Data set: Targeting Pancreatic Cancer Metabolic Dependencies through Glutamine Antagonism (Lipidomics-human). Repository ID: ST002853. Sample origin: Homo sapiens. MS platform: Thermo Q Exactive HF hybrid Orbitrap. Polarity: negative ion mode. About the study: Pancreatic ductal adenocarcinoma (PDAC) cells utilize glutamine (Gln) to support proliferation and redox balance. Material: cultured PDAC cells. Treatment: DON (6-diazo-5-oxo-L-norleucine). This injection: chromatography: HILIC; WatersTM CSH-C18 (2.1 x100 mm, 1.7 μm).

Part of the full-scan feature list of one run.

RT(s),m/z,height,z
1487,77.773,1.1e5,-
1487,166.053,6.9e4,-
1487,140.947,5.2e4,-
1487,166.996,5.0e4,-
1487,485.765,4.8e4,-
1487,150.962,4.3e4,-
1487,222.898,3.7e4,-
1487,292.397,3.3e4,-
1487,112.050,2.6e4,-
1487,79.998,2.1e4,-
1488,77.774,1.2e5,-
1488,121.532,9.2e4,-
1488,296.918,7.0e4,-
1488,84.989,5.4e4,-
1488,121.520,4.9e4,-
1488,306.921,4.6e4,-
1488,77.751,4.2e4,-
1488,474.835,3.9e4,-
1488,157.122,3.8e4,-
1488,93.474,3.6e4,-
1488,77.796,3.3e4,-
1488,77.706,3.3e4,-
1488,93.471,3.2e4,-
1488,208.953,3.2e4,-
1488,77.780,3.2e4,-
1488,77.759,3.1e4,-
1488,292.907,2.9e4,-
1488,216.030,2.8e4,-
1488,215.976,2.8e4,-
1488,77.726,2.7e4,-
1488,150.961,2.7e4,-
1488,454.851,2.4e4,-
1488,758.752,2.4e4,-
1488,123.290,2.3e4,-
1490,77.775,1.2e5,-
1490,77.729,1.1e5,-
1490,665.776,1.1e5,-
1490,652.787,9.2e4,-
1490,485.939,8.9e4,-
1490,185.975,8.1e4,-
1490,162.466,7.7e4,-
1490,225.968,7.2e4,-
1490,470.837,6.8e4,-
1490,228.112,5.9e4,-
1490,229.755,5.7e4,-
1490,486.118,5.3e4,-
1490,77.738,5.0e4,-
1490,508.835,4.7e4,-
1490,161.951,4.7e4,-
1490,121.503,4.6e4,-
1490,77.743,3.8e4,-
1490,77.767,3.7e4,-
1490,77.759,3.4e4,-
1490,116.934,3.1e4,-
1490,333.446,3.0e4,-
1490,121.461,3.0e4,-
1490,336.355,2.8e4,-
1490,165.972,2.7e4,-
1490,122.643,2.7e4,-
1490,77.735,2.6e4,-
1490,540.806,2.5e4,-
1490,121.028,2.3e4,-
1491,121.443,1.2e5,-
1491,121.531,1.1e5,-
1491,632.792,1.0e5,-
1491,484.848,9.5e4,-
1491,246.941,9.1e4,-
1491,738.754,8.8e4,-
1491,354.891,8.3e4,-
1491,503.822,7.5e4,-
1491,77.751,6.9e4,-
1491,134.972,6.4e4,-
1491,77.768,6.1e4,-
1491,362.890,5.4e4,-
1491,121.420,4.7e4,-
1491,345.378,4.7e4,2
1491,77.757,4.6e4,-
1491,77.786,4.4e4,-
1491,93.473,4.4e4,-
1491,236.927,3.3e4,-
1491,791.736,3.1e4,-
1491,606.777,3.0e4,-
1491,370.863,2.6e4,-
1491,128.034,2.6e4,-
1491,586.815,2.3e4,-
1491,194.868,2.1e4,-
1491,138.940,1.9e4,-
1492,77.774,1.2e5,-
1492,378.885,5.6e4,-
1492,121.499,5.3e4,-
1492,315.401,4.9e4,2
1492,560.314,4.7e4,2
1492,389.875,4.4e4,-
1492,82.972,4.3e4,-
1492,609.786,4.2e4,-
1492,576.800,4.1e4,-
1492,402.883,3.9e4,-
1492,683.437,3.7e4,-
1492,121.492,3.2e4,-
1492,241.921,2.9e4,-
1492,77.745,2.8e4,-
1494,77.775,1.2e5,-
1494,121.444,1.1e5,-
1494,526.827,8.2e4,-
1494,185.975,8.2e4,-
1494,387.877,7.5e4,-
1494,121.532,7.4e4,-
1494,930.686,7.2e4,-
1494,141.007,6.8e4,-
1494,77.718,6.0e4,-
1494,77.770,5.6e4,-
1494,100.000,5.6e4,-
1494,77.752,5.4e4,-
1494,240.949,5.3e4,-
1494,121.421,4.8e4,-
1494,230.947,4.7e4,-
1494,121.513,4.4e4,-
1494,77.707,3.7e4,-
1494,77.777,3.0e4,-
1494,77.733,2.9e4,-
1494,112.984,2.8e4,-
1494,518.959,2.6e4,-
1494,864.714,2.4e4,-
1494,326.866,2.4e4,-
1494,116.949,1.9e4,-
1495,77.729,1.2e5,-
1495,77.764,1.1e5,-
1495,500.813,9.7e4,-
1495,242.944,9.0e4,-
1495,200.956,8.7e4,-
1495,77.763,8.3e4,-
1495,335.397,6.9e4,-
1495,121.511,6.6e4,-
1495,77.765,6.3e4,-
1495,77.718,6.1e4,-
1495,485.771,6.1e4,-
1495,77.752,5.9e4,-
1495,77.758,5.1e4,-
1495,121.468,4.6e4,-
1495,162.985,3.5e4,-
1495,220.195,3.3e4,-
1495,206.895,3.3e4,-
1495,121.496,3.2e4,-
1495,77.968,3.1e4,-
1495,333.898,3.1e4,-
1495,398.360,3.1e4,2
1495,77.766,3.1e4,-
1495,215.977,3.0e4,-
1495,124.000,2.9e4,-
1495,163.414,2.9e4,-
1495,77.756,2.8e4,-
1495,162.505,2.8e4,-
1495,468.854,2.7e4,-
1495,77.785,2.6e4,-
1495,88.039,2.6e4,-
1495,105.227,2.1e4,-
1496,507.833,9.4e4,-
1496,685.771,9.1e4,-
1496,266.928,7.4e4,-
1496,523.818,6.6e4,-
1496,114.935,5.6e4,-
1496,556.804,5.4e4,-
1496,77.769,4.6e4,-
1496,331.887,4.4e4,-
1496,93.018,4.1e4,-
1496,121.470,3.9e4,-
1496,77.797,3.8e4,-
1496,692.780,3.8e4,-
1496,207.952,3.5e4,-
1496,228.972,3.1e4,-
1496,121.505,3.1e4,-
1496,77.754,3.0e4,-
1496,215.924,2.5e4,-
1496,104.637,2.5e4,-
1496,80.023,2.3e4,-
1498,141.008,6.4e4,-
1498,121.441,6.4e4,-
1498,302.899,5.5e4,-
1498,162.467,4.7e4,-
1498,121.459,4.5e4,-
1498,286.873,4.4e4,-
1498,77.768,4.1e4,-
1498,121.519,3.8e4,-
1498,372.892,3.6e4,-
1498,154.946,3.6e4,-
1498,224.905,3.3e4,-
1498,162.987,3.3e4,-
1498,355.873,2.6e4,-
1498,121.553,2.5e4,-
1499,121.463,1.2e5,-
1499,397.859,1.2e5,-
1499,121.485,1.2e5,-
1499,77.730,7.7e4,-
1499,101.002,6.2e4,-
1499,163.034,4.8e4,-
1499,350.869,4.4e4,-
1499,77.731,3.6e4,-
1499,178.933,3.4e4,-
1499,121.501,3.1e4,-
1499,162.885,2.8e4,-
1499,86.965,2.5e4,-
1500,269.001,1.2e5,-
1500,100.966,9.1e4,-
1500,101.979,3.3e4,-
1500,77.745,3.0e4,-
1500,76.981,2.5e4,-
1500,121.469,2.4e4,-
1500,96.970,2.0e4,-
1501,77.741,1.1e5,-
1501,77.729,7.5e4,-
1501,77.776,7.0e4,-
1501,140.916,3.5e4,-
1501,114.936,2.8e4,-
1501,196.866,2.0e4,-
1503,77.741,1.2e5,-
1503,121.487,9.9e4,-
1503,77.774,7.4e4,-
1503,310.877,4.7e4,-
1503,158.933,3.6e4,-
1503,613.296,2.9e4,-
1503,346.913,2.4e4,-
1503,844.721,2.3e4,-
1503,121.421,2.3e4,-
1504,130.086,4.0e4,-
1504,93.033,2.5e4,-
1504,169.097,2.5e4,-
1505,190.943,6.1e4,-
1505,77.718,2.1e4,-
1506,114.935,4.2e4,-
1506,169.098,2.3e4,-
1506,126.904,2.2e4,-
1508,118.941,4.3e4,-
1509,172.957,8.0e4,-
1509,100.966,4.6e4,-
1509,121.488,4.3e4,-
1509,121.533,2.8e4,-
1509,118.008,2.4e4,-
1509,101.980,2.3e4,-
1509,76.981,2.0e4,-
1510,134.984,2.3e4,-
1513,94.963,6.7e4,-
1513,90.954,5.1e4,-
1513,662.769,2.0e4,-
1514,77.764,2.9e4,-
1514,91.005,2.8e4,-
1517,94.963,7.4e4,-
1517,130.086,2.1e4,-
1518,125.899,3.8e4,-
1518,77.765,2.1e4,-
1518,94.975,2.1e4,-
1519,114.937,5.4e4,-
1521,361.864,4.0e4,-
1521,414.846,2.5e4,1
1521,117.927,2.0e4,-
1521,467.827,1.9e4,-
1522,341.868,3.7e4,-
1522,154.946,2.7e4,-
1524,372.859,2.6e4,-
1524,255.900,2.6e4,-
1525,172.957,1.1e5,-
1525,308.882,4.7e4,-
1526,146.965,9.2e4,-
1526,114.937,6.1e4,-
1526,235.904,3.9e4,-
1526,144.974,2.9e4,-
1526,352.863,2.9e4,-
1528,90.955,5.5e4,-
1528,416.841,4.3e4,-
1528,154.946,3.3e4,-
1528,299.881,2.3e4,-
1529,310.877,7.2e4,-
1529,90.986,5.9e4,-
1529,350.869,4.9e4,-
1529,91.037,2.6e4,-
1529,296.873,2.5e4,-
1529,121.509,2.2e4,-
1529,95.009,2.0e4,-
1530,410.824,3.9e4,-
1530,169.097,2.1e4,-
1530,450.816,2.1e4,-
1532,178.933,9.6e4,-
1532,344.852,5.0e4,-
1532,278.881,4.9e4,-
1532,432.814,2.8e4,-
1532,304.860,2.7e4,-
1532,172.969,2.0e4,-
1533,366.843,3.2e4,-
1535,107.933,7.4e4,-
1535,114.937,6.6e4,-
1535,448.789,2.4e4,-
1535,164.938,2.2e4,-
1536,326.851,5.0e4,-
1536,360.826,2.8e4,-
1536,426.797,2.5e4,-
1536,118.932,2.1e4,-
1536,95.008,1.9e4,-
1537,260.879,1.1e5,-
1537,382.817,3.2e4,-
1537,442.771,2.1e4,1
1539,90.954,6.1e4,-
1539,121.505,2.2e4,-
1540,342.824,5.6e4,-
1540,156.951,2.8e4,-
1540,121.462,2.3e4,-
1542,96.976,5.7e4,-
1542,156.950,2.9e4,-
1542,398.790,2.6e4,-
1543,114.936,5.0e4,-
1545,480.736,2.4e4,-
1545,360.796,2.2e4,-
1545,77.738,2.0e4,-
1546,77.968,2.4e4,-
1546,169.097,2.4e4,-
1548,72.957,4.7e4,-
1548,90.986,4.3e4,-
1548,194.907,2.6e4,-
1548,121.507,2.2e4,-
1549,358.798,8.0e4,-
1549,116.935,6.9e4,-
1549,182.930,5.5e4,-
1549,116.982,5.0e4,-
1549,125.899,4.4e4,-
1549,94.997,4.0e4,-
1549,95.967,3.4e4,-
1549,77.761,2.1e4,-
1551,374.772,7.4e4,-
1551,156.913,4.7e4,-
1551,336.808,4.5e4,-
1551,414.764,3.7e4,-
1551,121.463,2.3e4,-
1553,97.982,7.8e4,-
1553,336.817,3.3e4,-
1553,156.912,3.2e4,-
1553,376.770,2.5e4,-
1555,294.825,3.6e4,-
1555,121.460,2.4e4,-
1555,256.860,2.3e4,-
1555,236.926,2.2e4,-
1556,94.996,5.7e4,-
1556,90.986,5.6e4,-
1556,96.001,3.4e4,-
1556,392.774,2.6e4,-
1556,77.760,2.1e4,-
1557,72.980,4.6e4,-
1557,430.738,2.5e4,-
1559,496.710,2.6e4,-
1559,174.915,2.1e4,-
1560,116.936,5.3e4,-
1560,114.937,5.0e4,-
1560,95.968,2.6e4,-
1560,77.738,2.0e4,-
1562,94.963,7.6e4,-
1562,116.981,5.1e4,-
1562,72.980,4.6e4,-
1562,72.957,3.6e4,-
1562,96.002,3.4e4,-
1562,121.506,2.3e4,-
1562,121.461,2.3e4,-
1563,121.505,2.3e4,-
1564,458.745,2.5e4,-
1566,114.936,5.6e4,-
1566,114.935,3.3e4,-
1567,169.097,2.7e4,-
1570,320.834,2.7e4,-
1570,91.037,2.4e4,-
1570,442.771,2.3e4,-
1570,95.009,2.0e4,-
1571,94.996,5.2e4,-
1571,376.800,3.4e4,-
1571,121.507,2.0e4,-
1573,90.955,6.4e4,-
1573,178.933,3.5e4,-
1573,125.899,2.9e4,-
1573,118.008,2.7e4,-
1573,91.005,2.6e4,-
1574,360.826,3.9e4,-
1574,294.854,2.6e4,-
1574,426.798,2.0e4,-
1575,326.850,2.0e4,-
1575,190.918,2.0e4,-
1577,90.986,6.6e4,-
1577,95.008,2.2e4,-
1577,77.760,1.9e4,-
1578,278.881,5.0e4,-
1578,272.864,2.6e4,-
1578,304.860,1.9e4,-
1580,90.954,6.4e4,-
1580,244.905,4.6e4,-
1580,91.005,2.4e4,-
1581,114.937,9.3e4,-
1582,196.935,3.9e4,-
1582,146.965,2.3e4,-
1582,121.459,1.9e4,-
1584,344.852,3.3e4,-
1585,121.504,2.1e4,-
1587,114.937,7.6e4,-
1592,172.970,3.1e4,-
1592,106.040,2.5e4,-
1593,146.965,3.6e4,-
1593,168.960,3.2e4,-
